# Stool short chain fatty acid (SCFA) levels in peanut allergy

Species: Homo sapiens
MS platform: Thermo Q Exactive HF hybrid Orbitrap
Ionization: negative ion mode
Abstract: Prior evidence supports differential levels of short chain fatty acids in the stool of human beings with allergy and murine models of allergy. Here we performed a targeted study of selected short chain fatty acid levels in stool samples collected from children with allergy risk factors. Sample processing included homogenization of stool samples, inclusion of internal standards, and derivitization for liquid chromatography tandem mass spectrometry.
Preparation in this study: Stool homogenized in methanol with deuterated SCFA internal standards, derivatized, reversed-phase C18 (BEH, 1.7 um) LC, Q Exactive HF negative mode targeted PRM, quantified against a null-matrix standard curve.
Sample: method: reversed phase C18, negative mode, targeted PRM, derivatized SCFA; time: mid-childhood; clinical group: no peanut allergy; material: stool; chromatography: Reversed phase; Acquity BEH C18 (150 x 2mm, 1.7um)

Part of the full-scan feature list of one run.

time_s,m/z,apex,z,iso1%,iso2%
253,335.8962,9.0e3,-,-,-
253,303.9374,8.0e3,-,-,-
254,292.9088,2.5e4,-,-,-
254,359.8524,1.5e4,-,-,-
254,363.8693,1.3e4,-,-,-
254,240.8704,9.1e3,-,-,-
254,244.9851,7.9e3,-,-,-
254,172.9816,7.1e3,-,-,-
254,377.8669,1.4e4,-,-,-
254,320.9035,1.3e4,-,-,-
254,236.9118,1.3e4,-,-,-
254,275.9936,1.2e4,-,-,-
254,317.9449,8.5e3,-,-,-
254,268.8682,7.9e3,-,-,-
254,273.8844,6.5e3,-,-,-
255,417.9249,1.2e4,-,-,-
255,289.8854,7.0e3,-,-,-
255,162.9325,6.0e3,-,-,-
255,302.8987,1.9e4,-,-,-
255,231.8629,1.1e4,-,-,-
255,216.9367,1.0e4,-,-,-
255,383.8569,7.1e3,-,-,-
255,186.1128,6.5e3,-,-,-
255,294.9855,6.8e3,-,-,-
256,353.8565,1.5e4,-,-,-
256,171.0266,8.8e3,-,-,-
256,383.8511,7.7e3,-,-,-
256,191.9306,7.2e3,-,-,-
256,312.8877,6.3e3,-,-,-
256,224.9988,2.1e4,-,-,-
256,156.9866,7.8e3,-,-,-
256,196.9462,1.9e4,-,-,-
256,223.9018,1.5e4,-,-,-
256,372.9037,1.3e4,-,-,-
256,298.9399,1.0e4,-,-,-
256,320.1363,1.0e4,-,-,-
256,320.8907,7.3e3,-,-,-
256,272.9209,6.4e3,-,-,-
256,218.9698,5.9e3,-,-,-
257,297.9006,1.6e4,-,-,-
257,356.0527,7.8e3,-,-,-
257,159.9643,7.1e3,-,-,-
257,370.8861,1.1e4,-,-,-
257,174.9143,7.2e3,-,-,-
257,406.2571,2.8e4,-,-,-
257,231.8534,1.4e4,-,-,-
257,182.9765,1.0e4,-,-,-
257,363.8757,9.0e3,-,-,-
257,405.8762,8.2e3,-,-,-
257,410.8307,6.5e3,-,-,-
257,160.8410,6.5e3,-,-,-
257,170.8700,6.4e3,-,-,-
257,174.9255,4.9e3,-,-,-
257,353.8569,1.2e4,-,-,-
257,180.9300,8.0e3,-,-,-
257,271.1127,6.6e3,-,-,-
258,327.8593,9.5e3,-,-,-
258,231.8709,9.2e3,-,-,-
258,322.8631,8.0e3,-,-,-
258,247.8501,7.6e3,-,-,-
258,303.9498,7.2e3,-,-,-
258,174.9963,7.0e3,-,-,-
258,161.9247,6.3e3,-,-,-
258,167.8357,2.6e4,-,-,-
258,207.9839,1.2e4,-,-,-
258,187.0136,8.9e3,-,-,-
258,266.9098,8.1e3,-,-,-
258,190.9039,6.5e3,-,-,-
258,464.8783,6.5e3,-,-,-
258,255.8815,6.1e3,-,-,-
258,181.8967,7.5e3,-,-,-
258,369.9216,6.6e3,-,-,-
258,213.8966,6.7e3,-,-,-
259,155.0452,7.3e3,-,-,-
259,353.8562,1.5e4,-,-,-
259,254.0780,8.4e3,-,-,-
259,174.9142,7.1e3,-,-,-
259,226.9969,1.4e4,-,-,-
259,171.8310,1.1e4,-,-,-
259,216.0126,1.0e4,-,-,-
259,216.9089,7.4e3,-,-,-
259,239.8964,7.2e3,-,-,-
259,391.8879,5.6e3,-,-,-
259,433.8708,1.9e4,-,-,-
259,291.0874,8.4e3,-,-,-
259,335.8354,6.9e3,-,-,-
260,429.8595,9.7e3,-,-,-
260,182.9207,8.1e3,-,-,-
260,218.8532,6.3e3,-,-,-
260,372.9041,1.1e4,-,-,-
260,368.8894,6.4e3,-,-,-
260,235.9893,2.0e4,-,-,-
260,281.0890,1.8e4,-,-,-
260,156.9243,1.3e4,-,-,-
260,175.9679,6.9e3,-,-,-
260,169.0497,6.6e3,-,-,-
260,181.9311,6.3e3,-,-,-
260,195.9270,7.2e3,-,-,-
260,288.9364,5.9e3,-,-,-
261,171.0191,1.6e4,-,-,-
261,271.1128,7.3e3,-,-,-
261,171.1018,6.1e3,-,-,-
261,319.9835,1.3e4,-,-,-
261,185.0424,9.9e3,-,-,-
261,295.9051,7.4e3,-,-,-
261,226.8973,6.1e3,-,-,-
261,150.9458,6.0e3,-,-,-
261,312.0837,1.1e4,-,-,-
261,222.9058,7.8e3,-,-,-
261,441.7863,5.3e3,-,-,-
261,198.1129,5.2e3,-,-,-
262,182.8959,7.8e3,-,-,-
262,289.8854,6.3e3,-,-,-
262,353.8561,1.3e4,-,-,-
262,156.9148,1.1e4,-,-,-
262,385.8677,7.0e3,-,-,-
262,289.8901,6.9e3,-,-,-
262,177.0396,6.4e3,-,-,-
262,383.8512,5.4e3,-,-,-
262,163.0391,7.2e3,-,-,-
262,341.9654,6.3e3,-,-,-
262,325.9062,6.1e3,-,-,-
262,185.0060,5.3e3,-,-,-
262,172.9816,5.3e3,-,-,-
262,255.8815,7.6e3,-,-,-
262,228.9937,5.3e3,-,-,-
263,386.0718,1.7e4,-,-,-
263,318.0842,1.3e4,-,-,-
263,216.0127,9.0e3,-,-,-
263,327.8593,7.7e3,-,-,-
263,180.9298,7.4e3,-,-,-
263,235.9898,2.0e4,-,-,-
263,372.9034,1.2e4,-,-,-
263,207.9838,1.2e4,-,-,-
263,369.9593,8.1e3,-,-,-
263,306.8588,6.2e3,-,-,-
263,173.1175,5.9e3,-,-,-
263,177.8440,5.5e3,-,-,-
263,367.9615,1.4e4,-,-,-
263,467.8576,7.6e3,-,-,-
263,262.8511,6.1e3,-,-,-
263,261.0838,6.1e3,-,-,-
263,327.0970,6.0e3,-,-,-
263,294.9147,9.9e3,-,-,-
263,224.9125,6.4e3,-,-,-
264,464.8783,6.8e3,-,-,-
264,350.8762,5.6e3,-,-,-
264,328.8943,4.9e3,-,-,-
264,335.8961,9.7e3,-,-,-
264,369.9216,7.3e3,-,-,-
264,402.8546,7.0e3,-,-,-
264,210.9831,6.8e3,-,-,-
264,300.9191,5.6e3,-,-,-
265,181.9368,1.3e4,-,-,-
265,316.8487,8.3e3,-,-,-
265,320.8908,6.0e3,-,-,-
265,482.8115,5.7e3,-,-,-
265,259.9095,5.3e3,-,-,-
265,329.9370,6.7e3,-,-,-
265,210.9494,8.0e3,-,-,-
266,222.9152,1.2e4,-,-,-
266,216.9089,6.4e3,-,-,-
266,235.8629,1.7e4,-,-,-
266,245.8526,8.4e3,-,-,-
266,242.8869,7.6e3,-,-,-
266,267.0462,5.3e3,-,-,-
266,285.1707,1.1e4,-,-,-
266,246.0630,9.1e3,-,-,-
266,172.8294,6.1e3,-,-,-
266,322.1156,6.0e3,-,-,-
266,181.9464,1.4e4,-,-,-
266,353.8571,1.1e4,-,-,-
266,354.8959,8.2e3,-,-,-
266,226.8973,7.9e3,-,-,-
266,369.8437,7.7e3,-,-,-
266,159.1017,7.2e3,-,-,-
266,187.8936,6.9e3,-,-,-
266,289.8901,5.5e3,-,-,-
267,287.9146,7.3e3,-,-,-
267,175.9678,6.2e3,-,-,-
267,464.8783,6.0e3,-,-,-
267,400.9091,5.9e3,-,-,-
267,350.1470,1.6e4,-,-,-
267,188.9068,1.5e4,-,-,-
267,183.0267,1.0e4,-,-,-
267,287.9124,8.0e3,-,-,-
267,202.9177,7.3e3,-,-,-
267,195.9269,6.2e3,-,-,-
267,307.8958,5.2e3,-,-,-
267,157.8714,8.9e3,-,-,-
267,162.8381,7.3e3,-,-,-
267,177.8439,4.8e3,-,-,-
268,171.8310,8.6e3,-,-,-
268,239.8868,5.8e3,-,-,-
268,401.8850,6.0e3,-,-,-
268,240.8704,7.4e3,-,-,-
268,160.8410,7.1e3,-,-,-
268,230.9133,5.4e3,-,-,-
269,169.8327,2.4e4,-,-,-
269,237.9072,9.1e3,-,-,-
